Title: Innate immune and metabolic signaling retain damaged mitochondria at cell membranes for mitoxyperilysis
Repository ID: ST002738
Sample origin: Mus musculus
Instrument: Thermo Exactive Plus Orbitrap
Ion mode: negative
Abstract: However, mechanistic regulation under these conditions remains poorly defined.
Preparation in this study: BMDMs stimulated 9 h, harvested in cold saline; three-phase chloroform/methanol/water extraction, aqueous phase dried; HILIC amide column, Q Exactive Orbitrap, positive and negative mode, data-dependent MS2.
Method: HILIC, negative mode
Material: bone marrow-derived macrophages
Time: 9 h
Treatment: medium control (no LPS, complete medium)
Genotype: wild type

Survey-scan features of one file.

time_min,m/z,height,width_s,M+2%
19.21,434.0093,7.6e4,14,-
19.21,641.9127,7.2e4,22,-
19.21,476.9889,6.8e4,31,-
19.21,412.9413,6.4e4,29,-
19.25,225.0993,6.1e5,12,-
19.25,764.0538,4.7e5,10,-
19.25,426.0220,3.3e5,33,-
19.25,307.1024,1.7e5,10,-
19.25,206.9676,1.5e5,69,-
19.25,581.8899,1.3e5,17,-
19.25,504.0210,1.3e5,22,-
19.25,424.8986,1.0e5,26,-
19.25,492.9481,9.8e4,31,-
19.25,567.0071,8.1e4,26,-
19.25,278.9517,7.6e4,26,-
19.25,179.9762,7.3e4,45,-
19.25,647.0163,6.8e4,45,-
19.25,233.9757,6.2e4,17,-
19.25,117.9759,4.0e4,60,-
19.25,141.2376,3.7e4,29,-
19.29,443.1405,1.1e6,17,-
19.29,604.2095,7.4e5,19,-
19.29,544.1877,4.0e5,17,-
19.29,425.1300,3.5e5,17,-
19.29,383.1197,3.5e5,14,-
19.29,686.2152,2.7e5,17,-
19.29,525.1432,2.5e5,21,-
19.29,236.0304,2.4e5,36,-
19.29,547.1249,1.9e5,7,-
19.29,607.1477,1.7e5,14,-
19.29,306.9602,1.5e5,43,-
19.29,465.1226,1.4e5,17,-
19.29,263.0122,1.4e5,65,-
19.29,768.2193,1.2e5,10,-
19.29,395.9847,8.9e4,55,-
19.29,354.0314,8.6e4,24,-
19.29,140.9857,7.9e4,43,-
19.29,380.0156,4.0e4,14,-
19.33,736.0173,3.4e5,24,-
19.33,442.0171,2.8e5,33,-
19.33,422.0185,1.2e5,22,-
19.33,161.0456,1.2e5,14,-
19.33,482.2541,1.1e5,10,-
19.33,398.9821,1.0e5,57,-
19.33,586.0252,8.6e4,26,-
19.33,352.0062,7.8e4,14,-
19.33,170.0435,7.8e4,43,-
19.33,140.9832,7.6e4,43,-
19.33,377.0078,6.5e4,26,-
19.33,335.0337,6.2e4,26,-
19.37,408.0030,1.2e6,31,-
19.37,289.1152,1.1e6,7,-
19.37,490.0057,9.3e5,24,-
19.37,572.0096,5.6e5,24,-
19.37,311.0972,5.4e5,7,-
19.37,654.0135,4.8e5,24,-
19.37,333.0791,3.9e5,7,-
19.37,243.9966,3.6e5,36,-
19.37,154.0276,3.5e5,41,-
19.37,234.9757,2.9e5,45,-
19.37,328.9425,2.7e5,41,-
19.37,415.0825,2.6e5,7,-
19.37,287.1472,2.3e5,7,-
19.37,818.0215,2.3e5,22,-
19.37,570.1860,2.2e5,10,-
19.37,141.0617,2.0e5,31,-
19.37,340.0156,2.0e5,31,-
19.37,246.1457,1.9e5,12,-
19.37,485.9803,1.9e5,22,-
19.37,463.9987,1.7e5,31,-
19.37,574.9938,1.7e5,50,-
19.37,427.0188,1.6e5,50,-
19.37,579.0889,1.5e5,7,-
19.37,739.0017,1.5e5,33,-
19.37,233.9786,1.3e5,26,-
19.37,480.9847,1.1e5,26,-
19.37,280.1037,1.1e5,12,-
19.37,567.9843,1.0e5,19,-
19.37,201.0201,8.7e4,46,-
19.37,316.9789,8.4e4,19,-
19.37,211.0613,7.9e4,43,-
19.37,141.0416,7.2e4,17,-
19.41,141.0344,3.6e5,14,-
19.41,140.9998,2.9e5,14,-
19.41,328.1489,2.2e5,10,-
19.41,410.1522,1.0e5,12,-
19.41,385.9378,9.4e4,12,-
19.41,611.9751,9.3e4,14,-
19.41,410.9872,9.0e4,12,-
19.41,549.9424,8.0e4,19,-
19.41,650.7212,7.0e4,10,-
19.41,340.9163,6.8e4,60,-
19.41,342.8955,6.2e4,38,-
19.41,448.9687,5.3e4,31,-
19.41,492.1544,4.9e4,10,-
19.45,318.0336,1.1e5,36,-
19.45,141.0644,8.6e4,64,-
19.45,341.9737,6.6e4,19,-
19.45,562.9884,6.6e4,17,-
19.49,160.9622,1.1e5,38,-
